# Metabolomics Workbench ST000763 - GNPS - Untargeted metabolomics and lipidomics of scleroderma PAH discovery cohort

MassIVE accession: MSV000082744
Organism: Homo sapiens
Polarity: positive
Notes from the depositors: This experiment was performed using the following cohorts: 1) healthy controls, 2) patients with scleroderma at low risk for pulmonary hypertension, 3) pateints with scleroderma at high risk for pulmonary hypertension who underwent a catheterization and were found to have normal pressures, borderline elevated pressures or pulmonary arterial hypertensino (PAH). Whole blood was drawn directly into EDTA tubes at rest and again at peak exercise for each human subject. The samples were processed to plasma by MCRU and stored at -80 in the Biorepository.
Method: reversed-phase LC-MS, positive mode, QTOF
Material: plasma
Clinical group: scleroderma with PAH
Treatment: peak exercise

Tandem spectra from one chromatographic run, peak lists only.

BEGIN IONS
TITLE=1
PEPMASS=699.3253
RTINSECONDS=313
184.0742 90
516.4584 100
682.3687 86
END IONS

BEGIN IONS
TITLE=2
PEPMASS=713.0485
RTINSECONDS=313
86.0962 2
124.9995 2
184.0723 49
185.0764 5
330.0497 1
500.4849 4
518.4956 4
540.4763 23
541.4734 20
664.4675 40
665.4245 1
665.4716 28
666.4815 1
683.5279 2
701.5532 100
702.5601 93
703.5646 5
713.0457 41
END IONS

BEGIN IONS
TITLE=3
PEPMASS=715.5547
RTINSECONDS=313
184.0759 5
325.1447 3
500.4834 4
518.4750 1
524.5054 16
540.4826 24
541.4609 5
648.4910 34
664.4654 34
706.5784 12
707.5630 100
715.5472 86
END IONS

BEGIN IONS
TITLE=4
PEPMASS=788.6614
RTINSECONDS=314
184.0728 19
701.5589 100
788.6533 10
END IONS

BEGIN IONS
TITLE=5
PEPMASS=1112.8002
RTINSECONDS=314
540.4752 5
541.4797 3
664.4701 7
665.4723 2
701.5739 3
702.5475 3
713.0488 5
723.5396 66
724.5407 24
725.5483 2
800.5349 4
802.5110 2
1052.2542 4
1052.7563 2
1081.7948 37
1082.2825 6
1082.7842 2
1112.8064 100
END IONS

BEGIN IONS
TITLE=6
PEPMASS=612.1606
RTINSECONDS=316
207.0338 13
223.0630 23
266.9989 5
281.0513 66
297.0809 47
299.0632 5
355.0691 77
357.0744 1
371.0991 4
373.0756 9
415.0382 2
457.0052 5
483.2273 1
487.0426 5
487.0682 1
595.1351 28
595.4589 1
612.1641 100
END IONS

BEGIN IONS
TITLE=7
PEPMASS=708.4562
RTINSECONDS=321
88.1132 100
184.0726 11
488.4756 5
506.4872 6
621.3286 10
621.3494 21
678.9880 5
END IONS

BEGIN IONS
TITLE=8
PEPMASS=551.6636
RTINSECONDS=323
59.0630 22
60.0660 1
88.1167 9
469.3607 25
533.4690 4
534.4800 17
534.5013 7
551.6688 100
END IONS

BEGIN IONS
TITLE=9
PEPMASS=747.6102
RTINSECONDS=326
184.0736 32
671.5460 2
689.5565 100
747.6027 44
END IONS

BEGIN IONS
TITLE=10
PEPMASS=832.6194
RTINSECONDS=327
184.0729 24
262.0566 2
647.4478 9
676.4469 5
687.4811 10
712.5284 2
716.4894 3
728.4902 4
728.5260 2
731.5449 21
750.5531 9
752.5123 4
770.5289 3
774.5595 100
815.4031 3
815.4441 6
826.5146 4
829.9246 3
END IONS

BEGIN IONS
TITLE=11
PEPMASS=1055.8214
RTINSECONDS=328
652.4721 58
711.5428 100
712.5356 12
741.5369 12
750.5539 12
752.5020 8
752.5248 16
776.4987 6
1025.0323 19
END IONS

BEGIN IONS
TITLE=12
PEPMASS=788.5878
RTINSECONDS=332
184.0732 12
599.4985 1
605.4511 2
730.5368 100
753.5440 1
771.5272 1
788.5841 38
END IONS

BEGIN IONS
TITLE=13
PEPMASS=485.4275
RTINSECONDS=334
59.0641 30
88.1120 4
89.1179 1
133.0871 1
271.2837 1
485.4312 100
END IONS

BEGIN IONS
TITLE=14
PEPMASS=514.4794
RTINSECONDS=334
71.0892 1
88.1134 70
100.1084 2
413.2651 3
456.3604 3
514.4753 100
END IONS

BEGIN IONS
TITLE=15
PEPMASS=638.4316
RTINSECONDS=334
88.1131 32
223.0527 1
271.2062 1
279.1104 1
335.1763 1
453.1211 2
509.1810 7
565.2471 5
621.3075 32
638.4297 100
END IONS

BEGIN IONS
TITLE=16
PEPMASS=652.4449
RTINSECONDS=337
88.1141 1
102.1278 25
261.1089 1
262.1168 2
551.2967 2
551.3272 1
617.5685 2
617.6030 2
635.3516 4
635.3687 13
652.4447 100
END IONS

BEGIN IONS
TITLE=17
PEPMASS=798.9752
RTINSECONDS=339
149.0229 22
149.0316 7
167.0375 12
184.0702 20
279.1620 18
391.2831 100
408.4184 8
615.5264 5
666.4707 8
739.4667 25
END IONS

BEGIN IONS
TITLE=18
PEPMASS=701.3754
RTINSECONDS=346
184.0744 100
684.4852 7
END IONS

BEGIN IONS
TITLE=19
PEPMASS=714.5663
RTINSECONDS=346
184.0735 31
502.4982 2
520.5059 1
542.4919 17
543.4875 1
573.4859 3
666.4796 35
667.4857 2
685.5760 1
703.5749 100
704.5746 8
END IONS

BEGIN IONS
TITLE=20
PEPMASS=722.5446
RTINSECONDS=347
184.0715 2
264.2671 1
280.2643 1
346.0121 1
462.8013 2
502.4992 6
503.5012 1
520.5067 6
521.5114 1
656.4270 1
682.4526 2
693.0120 6
693.5061 1
697.5128 1
722.5477 100
END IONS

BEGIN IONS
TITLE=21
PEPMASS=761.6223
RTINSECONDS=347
184.0733 24
685.5656 1
703.5743 100
761.6264 18
END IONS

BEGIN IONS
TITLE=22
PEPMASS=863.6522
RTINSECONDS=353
184.0719 6
264.2685 15
265.2718 9
502.4952 4
503.4995 10
520.5092 25
521.5110 69
538.5206 5
539.5215 13
595.4709 4
603.5331 43
683.5654 3
719.4625 5
776.5775 58
778.5335 27
803.5126 3
805.5466 7
845.6143 100
END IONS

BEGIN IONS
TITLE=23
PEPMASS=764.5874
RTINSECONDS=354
184.0733 100
337.2743 5
526.3317 4
623.5029 67
706.5352 34
751.5700 10
END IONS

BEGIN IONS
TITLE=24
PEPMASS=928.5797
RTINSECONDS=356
341.3075 2
544.9622 2
616.3998 1
625.5284 2
651.5286 100
723.2259 1
799.5336 2
799.8735 2
911.5650 15
928.5894 38
END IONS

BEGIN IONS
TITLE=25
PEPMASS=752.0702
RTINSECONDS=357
146.9817 4
184.0727 4
528.5118 5
529.5046 2
546.5229 2
568.5055 81
569.5106 18
692.4972 100
693.5006 23
END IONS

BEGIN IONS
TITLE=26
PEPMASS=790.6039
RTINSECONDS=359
184.0734 17
369.3506 37
386.3800 1
404.3890 13
649.5325 2
732.5521 100
END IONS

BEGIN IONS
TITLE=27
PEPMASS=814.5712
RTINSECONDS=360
184.0728 10
341.3005 1
550.3193 1
625.4977 1
627.5355 2
628.5406 2
629.5352 12
629.5678 1
631.5170 2
673.5096 1
673.5294 1
756.5352 1
756.5675 1
806.5666 16
814.5696 100
END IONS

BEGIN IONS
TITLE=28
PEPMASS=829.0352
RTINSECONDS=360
146.9829 3
513.2287 2
623.4962 7
624.5044 4
645.4840 100
646.4860 23
769.4780 84
770.4821 23
806.5812 3
808.5714 2
END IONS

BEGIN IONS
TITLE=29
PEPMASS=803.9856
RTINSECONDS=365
125.0018 2
184.0732 61
185.0764 6
599.5064 1
621.4825 9
745.4764 10
758.5712 9
782.5691 69
783.5721 100
784.5757 47
END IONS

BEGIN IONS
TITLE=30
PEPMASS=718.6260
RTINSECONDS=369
124.9999 2
184.0731 100
185.0763 20
700.5844 4
716.2985 1
END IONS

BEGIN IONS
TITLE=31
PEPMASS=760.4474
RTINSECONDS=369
86.0980 3
124.9998 7
184.0725 100
185.0754 54
186.0773 30
497.3423 2
498.3423 2
758.1482 10
END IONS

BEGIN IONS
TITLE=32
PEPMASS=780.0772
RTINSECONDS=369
124.9989 1
146.9819 2
184.0734 53
185.0751 6
186.0767 1
575.5055 4
597.4841 13
721.4747 22
758.5667 68
759.5695 100
760.5725 56
761.5831 2
END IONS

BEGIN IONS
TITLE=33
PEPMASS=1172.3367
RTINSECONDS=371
184.0726 16
621.4818 13
758.5351 9
758.5638 80
759.5641 39
760.5826 12
780.5069 12
780.5570 70
781.5648 44
782.5745 48
792.5760 24
793.5912 33
794.5675 14
804.5571 90
805.5443 17
806.5592 11
808.5667 14
1172.3280 100
END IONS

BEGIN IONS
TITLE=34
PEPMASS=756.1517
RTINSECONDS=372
125.0005 2
184.0722 100
185.0743 12
186.0785 2
753.5972 8
END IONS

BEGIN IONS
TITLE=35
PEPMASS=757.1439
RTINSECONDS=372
124.9984 4
184.0717 100
185.0761 15
186.0746 6
502.3304 6
574.4810 2
732.5394 6
732.5662 3
738.5894 2
754.5265 11
755.5165 4
755.5486 2
END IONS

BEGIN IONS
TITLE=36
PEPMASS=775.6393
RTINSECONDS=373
124.9996 1
184.0724 29
465.3361 2
634.5248 4
717.5722 1
757.6183 3
758.5687 29
759.5587 1
759.5839 1
770.5449 1
773.1400 1
775.6285 100
END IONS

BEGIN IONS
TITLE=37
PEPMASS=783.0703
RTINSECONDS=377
86.0974 1
125.0000 3
184.0731 100
185.0763 7
597.4908 2
599.5004 1
747.4968 2
748.5137 1
758.5696 11
759.5703 6
780.5499 9
781.5522 7
783.0671 5
END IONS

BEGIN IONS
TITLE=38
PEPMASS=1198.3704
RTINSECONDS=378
184.0713 5
746.5601 5
747.4937 10
780.5464 5
782.5716 6
784.5820 37
785.5948 17
786.5889 13
790.5748 10
791.5684 7
792.5862 11
793.5783 4
806.5652 100
807.5587 13
808.5746 21
820.5946 7
828.5419 5
830.5582 10
END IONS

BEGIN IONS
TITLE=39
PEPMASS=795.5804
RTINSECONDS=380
184.0727 21
185.0760 2
601.5225 2
612.5082 1
623.5008 12
654.5529 2
736.4913 1
747.4894 16
748.4933 1
783.5704 1
784.5819 100
785.5854 7
786.5889 3
787.5903 3
788.5974 1
795.5865 86
END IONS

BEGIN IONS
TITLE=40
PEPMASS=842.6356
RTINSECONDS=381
184.0726 11
659.4971 1
783.4911 2
784.5833 100
842.6308 28
END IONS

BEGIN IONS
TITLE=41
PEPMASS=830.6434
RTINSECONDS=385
184.0735 15
625.5178 6
647.4987 80
743.5717 13
771.4890 94
772.5811 100
827.9146 4
END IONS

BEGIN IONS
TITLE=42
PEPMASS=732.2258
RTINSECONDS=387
86.0981 2
124.9998 5
184.0726 100
185.0756 30
713.5896 1
714.5967 9
730.2644 4
END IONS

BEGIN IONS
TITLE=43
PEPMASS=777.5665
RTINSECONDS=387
184.0726 100
185.0802 24
186.0756 21
502.3322 11
592.5373 13
649.4129 9
710.4761 10
719.5731 64
729.4661 23
735.5682 44
736.5953 15
757.5358 52
758.5737 17
764.5129 30
766.5627 35
766.6016 12
772.5889 30
774.5850 10
END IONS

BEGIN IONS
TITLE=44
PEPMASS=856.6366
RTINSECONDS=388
184.0739 15
185.0765 3
203.1805 2
381.3131 2
441.2905 2
539.3375 3
579.5159 2
673.5135 12
768.5864 13
769.5840 59
772.5815 3
773.5899 19
797.5076 18
797.5795 7
798.5890 32
821.5868 13
839.6117 14
856.6290 100
END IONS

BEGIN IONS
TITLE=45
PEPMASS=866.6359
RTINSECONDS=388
184.0711 15
580.5430 3
588.5890 1
606.5403 2
638.5087 1
734.5674 2
735.5677 6
742.5575 1
766.5774 5
767.5772 4
768.5820 2
768.6110 3
793.5799 2
808.5838 100
809.5790 2
810.5945 7
866.6407 49
END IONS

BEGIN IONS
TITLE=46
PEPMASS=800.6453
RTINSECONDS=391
184.0737 23
185.0762 2
742.5721 100
768.5875 5
769.6025 1
772.5817 2
773.5855 2
790.5584 2
END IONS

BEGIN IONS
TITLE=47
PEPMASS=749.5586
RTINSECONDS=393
184.0725 5
266.2841 3
267.2895 2
279.2673 3
280.2731 3
364.2614 45
365.2644 33
385.2745 76
386.2780 100
508.2817 4
509.2860 7
607.5049 3
608.5110 45
731.5165 7
END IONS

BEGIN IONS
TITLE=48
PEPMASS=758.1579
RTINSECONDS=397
86.0980 1
124.9998 3
184.0733 100
185.0759 7
739.6068 2
740.6149 2
END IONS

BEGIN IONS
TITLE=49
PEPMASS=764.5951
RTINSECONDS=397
184.0742 11
185.0763 5
186.0779 5
187.0808 1
579.5344 29
764.5930 100
END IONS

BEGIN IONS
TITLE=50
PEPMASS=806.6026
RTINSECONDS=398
125.0001 1
184.0734 30
185.0762 2
623.5569 1
747.5417 1
748.5831 1
760.5834 50
761.5865 41
762.5862 1
806.5931 100
END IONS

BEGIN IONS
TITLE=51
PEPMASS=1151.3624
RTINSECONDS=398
184.0739 5
577.5057 1
599.5106 4
723.4702 4
723.5005 7
757.6177 2
758.1656 1
758.5826 1
758.6238 3
760.5858 86
761.5667 2
761.5955 5
770.6273 2
780.5997 4
781.5902 7
782.5659 100
783.5675 8
1151.3606 36
END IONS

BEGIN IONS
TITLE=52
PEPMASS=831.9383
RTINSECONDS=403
184.0736 52
185.0742 6
648.5480 5
648.5725 7
649.5140 16
690.2604 4
744.5805 6
772.5510 8
772.5847 3
773.4855 4
773.5167 9
786.5874 16
786.6285 5
810.6008 100
811.5958 84
812.5702 3
812.6036 22
812.6469 3
END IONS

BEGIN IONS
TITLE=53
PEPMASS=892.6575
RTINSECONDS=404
184.0683 5
184.0761 3
526.3344 4
707.9376 2
809.5708 3
810.6002 7
812.6498 1
832.5638 6
832.5883 1
834.5938 100
848.5716 6
874.6838 2
875.7444 2
889.7545 2
892.6609 1
END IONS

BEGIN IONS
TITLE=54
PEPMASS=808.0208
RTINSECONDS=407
184.0726 44
185.0755 4
625.5093 2
749.5044 3
786.5980 72
787.5989 100
788.6002 50
END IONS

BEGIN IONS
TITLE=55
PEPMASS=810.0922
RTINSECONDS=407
86.0975 1
125.0000 3
184.0731 100
524.3709 1
626.5167 2
750.5100 3
786.5958 4
787.6022 3
808.0056 3
808.5825 4
810.0854 2
END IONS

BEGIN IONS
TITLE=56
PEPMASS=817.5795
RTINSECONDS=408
184.0723 36
185.0767 4
502.3213 5
506.3586 7
526.3302 4
603.5367 2
627.5179 1
632.5652 7
675.4321 4
758.5217 4
759.5698 1
759.6372 1
760.5811 10
761.5831 100
765.4659 1
800.5815 2
810.5989 7
817.5711 88
END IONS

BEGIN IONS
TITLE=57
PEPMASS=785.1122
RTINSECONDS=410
125.0008 4
184.0728 100
185.0748 10
186.0767 3
760.5757 15
761.5829 11
761.6194 3
766.5583 2
766.6152 2
781.5863 2
782.5645 16
783.5740 16
END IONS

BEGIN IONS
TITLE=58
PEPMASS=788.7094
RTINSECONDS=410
125.0000 4
184.0728 100
185.0760 54
186.0775 25
786.0856 12
END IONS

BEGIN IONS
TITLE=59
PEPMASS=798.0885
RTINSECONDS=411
124.9989 3
184.0728 100
185.0764 11
391.2857 4
604.5264 3
614.5157 5
625.5159 8
626.5114 2
626.5274 4
738.5123 6
749.5079 12
750.5145 10
783.5654 2
786.5990 83
787.6013 83
798.0859 35
END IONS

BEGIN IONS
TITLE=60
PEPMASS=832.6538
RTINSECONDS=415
184.0727 16
604.5389 3
649.5124 12
649.5640 1
744.5835 4
745.5892 31
773.5082 15
774.5981 100
END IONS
